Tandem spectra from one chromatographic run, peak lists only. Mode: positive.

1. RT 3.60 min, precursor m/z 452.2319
> 178.0359	43
> 133.0860	3
> 119.0523	9
> 114.0369	100
> 71.9901	71
> 55.0545	17

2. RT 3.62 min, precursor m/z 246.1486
> 246.1494	19
> 204.1026	17
> 186.0912	17
> 158.0965	6
> 146.0599	22
> 111.0442	100
> 94.0650	35

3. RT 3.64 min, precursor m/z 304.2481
> 199.1687	12
> 111.1165	100
> 69.0701	70
> 55.0545	11
> 53.0024	5

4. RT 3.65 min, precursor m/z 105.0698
> 105.0702	100
> 103.0537	20
> 79.0539	41
> 53.0390	10

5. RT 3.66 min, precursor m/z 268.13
> 120.0528	17
> 119.0485	16
> 116.9947	3
> 98.9840	100
> 92.0572	7
> 91.0544	7

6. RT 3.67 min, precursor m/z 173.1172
> 113.0592	100
> 95.0487	5
> 85.0645	96
> 71.0492	13
> 67.0541	37
> 57.0701	4
> 53.0023	3

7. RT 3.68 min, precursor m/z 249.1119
> 249.1133	4
> 225.7953	4
> 161.0968	11
> 119.0486	100
> 113.0602	18
> 95.0487	41
> 91.0543	30
> 85.0279	3
> 83.0485	5
> 69.0335	5
> 67.0539	11
> 65.0387	13
> 59.0494	5
> 55.0543	6

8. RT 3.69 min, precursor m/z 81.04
> 54.0344	100
> 53.9979	32

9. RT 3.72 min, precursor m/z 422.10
> 422.1035	17
> 376.0576	14
> 346.0840	11
> 318.0555	52
> 286.0283	99
> 258.0310	100
> 230.0376	63
> 229.0286	6
> 228.0226	5
> 189.0095	5
> 175.0313	8
> 173.0139	8
> 168.0578	5
> 167.0722	26
> 166.0648	10
> 152.0624	9
> 149.0162	6
> 140.0620	7
> 140.0494	4
> 139.0548	19
> 126.0460	10
> 102.0371	9

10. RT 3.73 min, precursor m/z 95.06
> 95.0602	16
> 67.0545	11
> 67.0290	3
> 65.0388	3
> 54.0343	65
> 53.9978	100

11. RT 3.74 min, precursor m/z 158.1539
> 158.1533	100
> 142.0739	3
> 112.8508	2
> 102.0912	38
> 100.0756	3
> 59.0494	2
> 57.0703	20
> 53.0024	3

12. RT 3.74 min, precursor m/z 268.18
> 268.1809	3
> 120.0528	37
> 119.0497	26
> 116.9947	3
> 98.9840	100
> 93.0701	4
> 92.0572	14
> 91.0544	16
> 69.0336	3
> 65.0388	4

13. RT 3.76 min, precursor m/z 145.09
> 121.9655	96
> 103.9553	5
> 62.9293	100

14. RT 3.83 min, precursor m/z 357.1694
> 119.0486	100
> 109.0645	3
> 91.0545	38
> 65.0389	12

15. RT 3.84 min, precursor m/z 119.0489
> 119.0495	39
> 91.0544	100
> 67.0539	4
> 65.0387	29

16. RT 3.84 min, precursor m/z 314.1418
> 164.0377	32
> 151.1118	54
> 146.0270	5
> 133.1020	5
> 130.0503	12
> 123.1171	36
> 122.0268	55
> 118.0313	6
> 109.0646	100
> 107.0857	11
> 105.0703	9
> 97.0649	11
> 95.0856	5
> 93.0701	6
> 91.0544	25
> 84.0445	12
> 81.0698	46
> 79.0539	14
> 76.0215	18
> 67.0546	18
> 65.0387	5
> 58.9952	12

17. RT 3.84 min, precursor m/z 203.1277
> 185.1174	20
> 147.1176	3
> 139.8468	4
> 119.0856	4
> 111.0442	100
> 105.0693	12
> 101.0598	60
> 95.0856	3
> 91.0544	3
> 89.8784	3
> 87.0442	17
> 83.0486	4
> 79.0545	4
> 67.0545	4
> 59.0496	23
> 57.0701	6
> 55.0547	3

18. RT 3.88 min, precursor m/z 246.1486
> 246.1489	18
> 204.1021	17
> 186.0909	20
> 158.0961	9
> 146.0605	19
> 143.0733	5
> 111.0443	100
> 94.0650	39

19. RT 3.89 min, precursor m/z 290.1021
> 201.0536	81
> 173.0605	5
> 171.0441	12
> 159.0436	3
> 143.0491	21
> 115.0544	100
> 89.0383	4

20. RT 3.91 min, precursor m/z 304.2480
> 201.0535	46
> 199.1686	13
> 171.0433	6
> 143.0488	12
> 115.0543	56
> 111.1165	100
> 69.0701	69
> 55.0545	11
> 53.0024	6

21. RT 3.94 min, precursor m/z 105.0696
> 105.0703	100
> 103.0546	16
> 79.0539	33
> 53.0389	13
> 51.0232	3

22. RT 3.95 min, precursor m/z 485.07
> 274.2249	6
> 273.2201	3
> 256.2127	8
> 255.2127	5
> 250.9998	13
> 174.9911	21
> 162.1120	12
> 141.0179	5
> 103.0387	3
> 98.9840	100
> 85.0286	4

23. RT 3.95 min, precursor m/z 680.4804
> 607.3915	53
> 551.3265	88
> 495.2697	75
> 420.8309	5
> 390.6780	6
> 383.1425	8
> 327.0765	100
> 251.0488	17
> 147.1176	8
> 117.0691	8
> 91.0536	8
> 71.9686	5
> 57.0701	53
> 53.0389	4

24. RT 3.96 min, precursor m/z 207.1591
> 165.1131	4
> 131.1060	6
> 89.0597	16
> 73.0645	100
> 59.0495	19
> 57.0702	7
> 53.0023	5

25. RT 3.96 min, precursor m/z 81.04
> 54.0343	100
> 53.9978	33

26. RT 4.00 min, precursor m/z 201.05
> 184.1039	4
> 171.0435	13
> 166.0936	19
> 160.1603	9
> 148.0836	3
> 143.0492	15
> 115.0544	100
> 114.1282	3
> 89.0389	4
> 81.0697	4
> 67.0545	3
> 55.0547	4

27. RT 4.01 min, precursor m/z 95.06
> 95.0601	18
> 67.0544	6
> 54.0343	83
> 53.9978	100

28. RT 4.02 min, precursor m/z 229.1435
> 193.1223	23
> 171.1009	8
> 169.1228	11
> 151.1118	10
> 151.0748	8
> 141.0910	19
> 133.1020	26
> 113.0591	22
> 111.0809	25
> 109.1013	7
> 107.0857	7
> 105.0703	28
> 95.0856	10
> 95.0496	16
> 93.0701	27
> 91.0544	41
> 83.0852	8
> 83.0493	100
> 81.0697	10
> 79.0539	23
> 67.0544	28
> 55.0544	35

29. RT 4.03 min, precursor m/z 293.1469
> 293.1466	100
> 276.1215	14
> 169.0582	13
> 152.0322	6
> 98.9840	4
> 67.0539	4

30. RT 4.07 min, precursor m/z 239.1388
> 239.1380	11
> 197.1289	20
> 134.0965	100
> 119.0731	3
> 106.0651	5
> 85.0646	5
> 84.0804	20
> 80.0493	9
> 67.0546	5

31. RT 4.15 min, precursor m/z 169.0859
> 169.0851	74
> 151.0748	17
> 127.0751	53
> 123.0807	36
> 111.0443	100
> 110.0598	7
> 109.0646	54
> 99.0802	15
> 85.0644	10
> 81.0697	22
> 79.0539	11
> 69.0336	29

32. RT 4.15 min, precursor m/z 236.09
> 212.8980	47
> 189.8800	100
> 171.8695	5
> 161.0600	25
> 133.0642	12
> 118.0411	5
> 64.9276	24
> 62.9290	22

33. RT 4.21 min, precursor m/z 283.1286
> 178.1219	4
> 178.0855	7
> 154.0865	14
> 147.0762	7
> 137.0593	41
> 130.0502	40
> 129.0648	7
> 109.0645	100
> 95.0487	3
> 94.0416	8
> 91.0544	4
> 84.0811	9
> 84.0444	45
> 83.0602	6
> 81.0696	5
> 79.0544	6
> 67.0544	4
> 57.0337	3
> 56.0498	4

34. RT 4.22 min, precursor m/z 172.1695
> 172.1693	100
> 130.1588	16
> 116.1068	25
> 112.0758	1
> 109.1013	1
> 107.9496	1
> 97.0648	3
> 74.0964	3
> 69.0694	1
> 67.0544	1
> 60.0446	21
> 57.0703	11
> 55.0179	3
> 53.0023	1

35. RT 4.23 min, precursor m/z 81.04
> 54.0343	100
> 53.9978	41

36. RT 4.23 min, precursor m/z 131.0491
> 131.0488	24
> 121.9656	5
> 107.9505	12
> 103.0546	100
> 95.0487	5
> 77.0385	3
> 62.9294	13
> 53.0390	17

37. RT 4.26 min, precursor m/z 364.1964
> 293.1368	5
> 171.1392	6
> 159.0279	7
> 153.1278	78
> 141.0178	29
> 135.1169	100
> 113.0237	5
> 109.1012	7
> 107.0856	98
> 105.0702	10
> 95.0856	32
> 95.0127	17
> 93.0700	71
> 91.0544	33
> 85.0287	18
> 81.0697	15
> 79.0545	14
> 73.0284	6
> 69.0701	6
> 67.0545	16
> 55.0547	7
> 53.0390	9

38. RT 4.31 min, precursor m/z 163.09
> 146.0638	100
> 129.0365	22
> 101.0417	32
> 98.0603	23
> 87.0266	37
> 82.0655	29
> 81.0339	8
> 75.0261	9
> 70.0651	6
> 65.0056	24
> 61.0110	35
> 58.9955	5
> 55.0545	72
> 54.0340	4
> 53.0392	6

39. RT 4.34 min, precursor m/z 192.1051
> 128.1072	100
> 108.0476	6
> 75.0266	5
> 58.0653	10
> 57.0703	12

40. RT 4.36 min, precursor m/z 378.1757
> 185.1171	29
> 185.0816	9
> 167.1071	88
> 149.0955	18
> 141.0180	6
> 139.1114	20
> 129.0183	6
> 125.0601	6
> 123.1171	16
> 121.1014	100
> 114.0656	19
> 107.0858	11
> 105.0693	14
> 95.0858	20
> 93.0702	61
> 91.0545	25
> 85.0280	13
> 81.0698	36
> 79.0541	26
> 67.0542	11
> 55.0543	7
> 53.0391	12

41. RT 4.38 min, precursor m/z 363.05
> 363.0494	24
> 299.0526	8
> 234.0063	21
> 200.0165	46
> 186.0195	9
> 158.0607	100
> 152.0323	12
> 108.0422	4
> 91.0544	4

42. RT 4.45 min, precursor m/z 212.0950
> 212.0960	100
> 195.1233	1
> 171.1115	1
> 168.0688	4
> 141.0211	1
> 133.0860	1
> 123.0110	13
> 90.0915	9
> 89.0596	1
> 88.0755	3
> 72.0807	11
> 70.0650	1
> 59.0494	3
> 58.0653	17
> 53.0023	2

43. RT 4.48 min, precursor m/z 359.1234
> 180.0654	12
> 105.0336	100
> 95.0489	4
> 53.0391	17
> 51.0232	3

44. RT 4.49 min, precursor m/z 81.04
> 54.0344	100
> 53.9979	33

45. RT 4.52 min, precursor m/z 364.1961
> 311.1492	4
> 293.1368	4
> 161.0096	8
> 159.0302	4
> 158.0607	5
> 153.1277	85
> 141.0175	26
> 135.1168	100
> 131.0335	5
> 107.0855	94
> 105.0703	5
> 95.0855	32
> 95.0127	20
> 93.0700	70
> 91.0544	33
> 85.0287	19
> 81.0697	20
> 79.0545	15
> 73.0283	8
> 67.0545	14
> 55.0547	5
> 53.0389	9

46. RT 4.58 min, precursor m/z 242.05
> 224.1281	5
> 201.0073	34
> 196.0965	18
> 178.0860	6
> 152.0322	100
> 139.0238	44
> 91.0536	7
> 81.0697	5
> 55.0544	8
> 51.9628	4

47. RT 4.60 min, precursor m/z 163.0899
> 146.0637	100
> 129.0364	25
> 106.0371	13
> 105.0336	6
> 101.0417	38
> 98.0603	32
> 87.0266	36
> 82.0654	35
> 81.0332	8
> 75.0265	8
> 70.0650	6
> 65.0056	26
> 61.0110	42
> 55.0545	81
> 53.0390	7

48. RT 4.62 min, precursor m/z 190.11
> 162.0553	100
> 149.0233	5
> 134.0598	4
> 130.0645	15
> 116.0499	22
> 89.0383	20

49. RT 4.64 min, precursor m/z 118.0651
> 118.0653	100
> 105.0448	7
> 95.0496	19
> 77.0385	8
> 58.0656	5
> 53.0390	71
> 51.0232	6

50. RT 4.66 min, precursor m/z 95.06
> 95.0602	20
> 54.0343	61
> 53.9979	100

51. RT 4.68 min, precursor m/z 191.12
> 177.8202	5
> 163.0580	100
> 163.0262	5
> 162.0552	8
> 146.0638	21
> 131.0691	24
> 117.0535	19
> 90.0419	11
> 81.0697	5
> 73.0834	4
> 66.9011	4
> 59.0494	11
> 55.0543	4

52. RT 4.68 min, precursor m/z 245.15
> 181.0965	4
> 170.0592	100
> 142.0657	15
> 115.0543	70

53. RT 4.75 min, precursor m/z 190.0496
> 190.0490	49
> 162.0553	100
> 149.0229	6
> 134.0594	4
> 130.0644	16
> 116.0499	26
> 89.0383	17

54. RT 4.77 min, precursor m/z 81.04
> 54.0343	100
> 53.9978	31

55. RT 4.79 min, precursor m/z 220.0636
> 178.0544	5
> 130.0502	100
> 114.0369	5
> 112.0397	11
> 97.0105	5
> 88.0394	100
> 84.0446	62
> 81.0572	5
> 56.0499	42

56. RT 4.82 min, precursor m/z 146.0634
> 146.0632	15
> 129.0363	8
> 122.9695	7
> 101.0415	22
> 98.0603	17
> 87.0265	34
> 82.0654	38
> 81.0337	8
> 75.0265	8
> 65.0055	33
> 62.9294	11
> 61.0110	41
> 58.9952	7
> 55.0545	100
> 54.0342	7
> 53.0389	5

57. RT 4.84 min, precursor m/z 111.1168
> 83.0607	7
> 69.0700	100
> 55.0543	34
> 53.0023	13

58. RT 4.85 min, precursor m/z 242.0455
> 201.0075	32
> 152.0322	100
> 139.0240	29

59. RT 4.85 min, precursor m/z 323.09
> 306.0640	4
> 299.8325	27
> 289.0386	46
> 276.8147	58
> 229.0151	16
> 210.8995	9
> 209.0817	6
> 187.8831	100
> 169.8721	5
> 149.0591	9
> 131.0491	35
> 130.0503	4
> 123.0445	7
> 117.0691	6
> 115.0543	4
> 103.0547	25
> 62.9291	28

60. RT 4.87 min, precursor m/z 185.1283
> 185.1291	22
> 143.1185	9
> 126.0917	100
> 125.1078	17
> 100.0755	5
> 98.0602	55
> 70.0651	12
> 69.0336	5

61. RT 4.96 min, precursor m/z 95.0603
> 95.0600	26
> 54.0343	61
> 53.9978	100

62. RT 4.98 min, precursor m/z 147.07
> 123.9649	93
> 105.9541	6
> 64.9274	100

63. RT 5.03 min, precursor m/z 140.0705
> 140.0715	12
> 98.9840	8
> 98.0602	100
> 78.0338	3
> 70.0651	27
> 69.0336	11

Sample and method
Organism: Homo sapiens
Acquired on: Q Exactive
Run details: method: pHILIC, Q Exactive, positive mode MS/MS; clinical group: resistant hypertension patients; smoking: ExSmoker; material: urine; extract: chloroform/methanol/water (1:3:1)
Title: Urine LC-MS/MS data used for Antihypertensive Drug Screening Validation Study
